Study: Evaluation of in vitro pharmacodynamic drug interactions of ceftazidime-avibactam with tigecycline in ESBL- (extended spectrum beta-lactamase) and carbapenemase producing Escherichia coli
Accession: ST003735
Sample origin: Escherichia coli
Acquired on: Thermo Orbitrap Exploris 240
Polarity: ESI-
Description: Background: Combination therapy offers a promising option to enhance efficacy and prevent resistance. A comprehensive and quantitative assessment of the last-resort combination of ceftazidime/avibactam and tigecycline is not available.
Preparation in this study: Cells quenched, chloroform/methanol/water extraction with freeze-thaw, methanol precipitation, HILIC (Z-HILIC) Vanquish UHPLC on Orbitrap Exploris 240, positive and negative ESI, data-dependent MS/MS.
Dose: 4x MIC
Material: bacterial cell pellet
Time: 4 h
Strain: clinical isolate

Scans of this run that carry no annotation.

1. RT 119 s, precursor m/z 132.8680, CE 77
strong (>30%): 132.868
weak (<5%): 49.013 51.043 52.038 57.086 62.959 115.941

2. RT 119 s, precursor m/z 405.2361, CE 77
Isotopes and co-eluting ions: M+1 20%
strong (>30%): 61.988
medium (5-30%): 51.905 93.867 159.983

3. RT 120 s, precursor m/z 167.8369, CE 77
strong (>30%): 132.868
medium (5-30%): 167.837
weak (<5%): 45.351 51.135 56.164 80.437 164.053 164.590

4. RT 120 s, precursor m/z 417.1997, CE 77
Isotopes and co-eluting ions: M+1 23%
strong (>30%): 61.988 354.208
medium (5-30%): 130.088 327.361 344.362

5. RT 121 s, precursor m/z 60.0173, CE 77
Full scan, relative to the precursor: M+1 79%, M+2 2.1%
strong (>30%): 60.017

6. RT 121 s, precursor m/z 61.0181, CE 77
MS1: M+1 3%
strong (>30%): 61.018

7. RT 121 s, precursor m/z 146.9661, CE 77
strong (>30%): 61.988
medium (5-30%): 46.996 99.009
weak (<5%): 82.107

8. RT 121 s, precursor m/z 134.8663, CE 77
strong (>30%): 134.866
weak (<5%): 87.116 99.926

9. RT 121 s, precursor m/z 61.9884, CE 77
strong (>30%): 61.988
medium (5-30%): 45.994

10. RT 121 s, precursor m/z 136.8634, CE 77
strong (>30%): 136.863
weak (<5%): 129.024

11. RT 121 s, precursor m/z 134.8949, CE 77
strong (>30%): 134.895
medium (5-30%): 99.926
weak (<5%): 76.107

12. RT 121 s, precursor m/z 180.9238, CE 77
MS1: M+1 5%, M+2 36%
strong (>30%): 83.025 180.923
medium (5-30%): 78.960 92.977

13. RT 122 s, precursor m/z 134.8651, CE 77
strong (>30%): 134.866
weak (<5%): 66.909 99.926 109.899

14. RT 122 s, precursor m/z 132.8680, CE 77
strong (>30%): 132.868
weak (<5%): 65.015

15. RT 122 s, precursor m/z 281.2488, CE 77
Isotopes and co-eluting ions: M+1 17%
strong (>30%): 281.249
weak (<5%): 117.096

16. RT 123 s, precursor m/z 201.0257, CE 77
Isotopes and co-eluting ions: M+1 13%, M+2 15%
strong (>30%): 59.014
medium (5-30%): 49.498 51.662 51.933 74.607

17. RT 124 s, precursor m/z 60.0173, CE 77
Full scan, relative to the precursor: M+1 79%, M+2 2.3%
strong (>30%): 60.017

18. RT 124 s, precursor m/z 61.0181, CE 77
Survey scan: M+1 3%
strong (>30%): 61.018

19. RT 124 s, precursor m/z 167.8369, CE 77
strong (>30%): 132.868
medium (5-30%): 167.837

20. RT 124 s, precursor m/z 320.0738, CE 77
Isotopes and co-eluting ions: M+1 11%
strong (>30%): 61.989
medium (5-30%): 59.418 70.582 92.481 96.326 117.873 152.525 203.662 280.703

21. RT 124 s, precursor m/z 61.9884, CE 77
strong (>30%): 61.988
medium (5-30%): 45.994

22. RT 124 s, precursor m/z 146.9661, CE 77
strong (>30%): 61.988
weak (<5%): 40.604 40.606 43.039 56.602

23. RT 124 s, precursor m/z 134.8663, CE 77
strong (>30%): 134.866
weak (<5%): 92.026 99.926

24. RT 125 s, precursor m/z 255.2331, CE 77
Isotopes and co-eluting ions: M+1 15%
strong (>30%): 255.233
weak (<5%): 129.865

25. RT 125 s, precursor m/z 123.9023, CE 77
strong (>30%): 123.902
medium (5-30%): 51.501 55.459 58.042 64.443 66.727

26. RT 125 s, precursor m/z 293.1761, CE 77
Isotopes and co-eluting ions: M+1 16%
strong (>30%): 220.147 221.155 236.106
medium (5-30%): 71.014 192.116
weak (<5%): 94.105 96.960 118.043 153.159 193.159 221.132 221.195 224.962 274.882 293.178

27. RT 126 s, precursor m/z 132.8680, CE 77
strong (>30%): 132.868
weak (<5%): 41.969 51.975 106.982

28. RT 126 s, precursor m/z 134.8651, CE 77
strong (>30%): 134.866
weak (<5%): 67.011 99.926 111.874 125.024

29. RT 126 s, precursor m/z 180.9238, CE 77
strong (>30%): 83.025
medium (5-30%): 47.017 61.034 62.034 63.890 92.977 173.946 180.924

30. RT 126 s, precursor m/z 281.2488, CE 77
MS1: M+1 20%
strong (>30%): 281.249
weak (<5%): 135.031

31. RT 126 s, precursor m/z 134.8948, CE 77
strong (>30%): 134.895
medium (5-30%): 99.926

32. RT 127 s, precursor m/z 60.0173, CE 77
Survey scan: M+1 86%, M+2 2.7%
strong (>30%): 60.017
weak (<5%): 59.014

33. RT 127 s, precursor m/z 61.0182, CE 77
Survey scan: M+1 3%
strong (>30%): 61.018
weak (<5%): 59.893

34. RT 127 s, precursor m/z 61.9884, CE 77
strong (>30%): 61.988
medium (5-30%): 45.994

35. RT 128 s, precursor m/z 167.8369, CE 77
strong (>30%): 132.868
medium (5-30%): 167.837
weak (<5%): 40.062 91.863

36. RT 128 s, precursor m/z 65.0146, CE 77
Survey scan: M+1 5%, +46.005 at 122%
strong (>30%): 65.015
weak (<5%): 57.610

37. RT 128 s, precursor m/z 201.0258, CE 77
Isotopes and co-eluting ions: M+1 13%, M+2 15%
strong (>30%): 59.014
medium (5-30%): 125.150 167.943 201.027

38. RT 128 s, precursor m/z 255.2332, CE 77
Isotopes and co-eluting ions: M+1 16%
strong (>30%): 255.233
weak (<5%): 255.197

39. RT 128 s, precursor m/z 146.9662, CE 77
strong (>30%): 61.988
weak (<5%): 40.945 45.994 59.074 94.116

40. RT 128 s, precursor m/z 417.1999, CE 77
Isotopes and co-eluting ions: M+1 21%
strong (>30%): 61.988
medium (5-30%): 130.088 223.110 310.211 354.204

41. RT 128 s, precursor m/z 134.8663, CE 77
strong (>30%): 134.866
weak (<5%): 72.024 94.983 99.926

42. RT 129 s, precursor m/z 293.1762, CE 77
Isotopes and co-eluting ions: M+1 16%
strong (>30%): 220.147 221.155 236.106
medium (5-30%): 71.014 192.115
weak (<5%): 96.961 148.053 193.161 218.094 220.174 236.075 274.882 293.178

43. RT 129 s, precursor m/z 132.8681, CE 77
strong (>30%): 132.868
weak (<5%): 65.891 76.876 130.129 130.958

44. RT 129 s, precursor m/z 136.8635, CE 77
strong (>30%): 136.863
weak (<5%): 99.926

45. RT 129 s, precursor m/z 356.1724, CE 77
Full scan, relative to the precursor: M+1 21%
strong (>30%): 53.077 62.039 62.789 76.379 87.015 143.749

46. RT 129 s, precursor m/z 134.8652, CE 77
strong (>30%): 134.866
weak (<5%): 92.025 99.926

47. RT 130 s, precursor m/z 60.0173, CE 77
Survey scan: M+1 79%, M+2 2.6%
strong (>30%): 60.017

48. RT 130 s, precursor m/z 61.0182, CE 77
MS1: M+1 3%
strong (>30%): 61.018

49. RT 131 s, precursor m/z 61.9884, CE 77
strong (>30%): 61.988
medium (5-30%): 45.994

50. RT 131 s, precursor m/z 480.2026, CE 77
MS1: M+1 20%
strong (>30%): 96.960 124.992
medium (5-30%): 68.363 73.204 79.957 155.464 178.365 222.400

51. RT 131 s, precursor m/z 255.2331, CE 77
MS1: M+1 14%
strong (>30%): 255.233
weak (<5%): 183.138
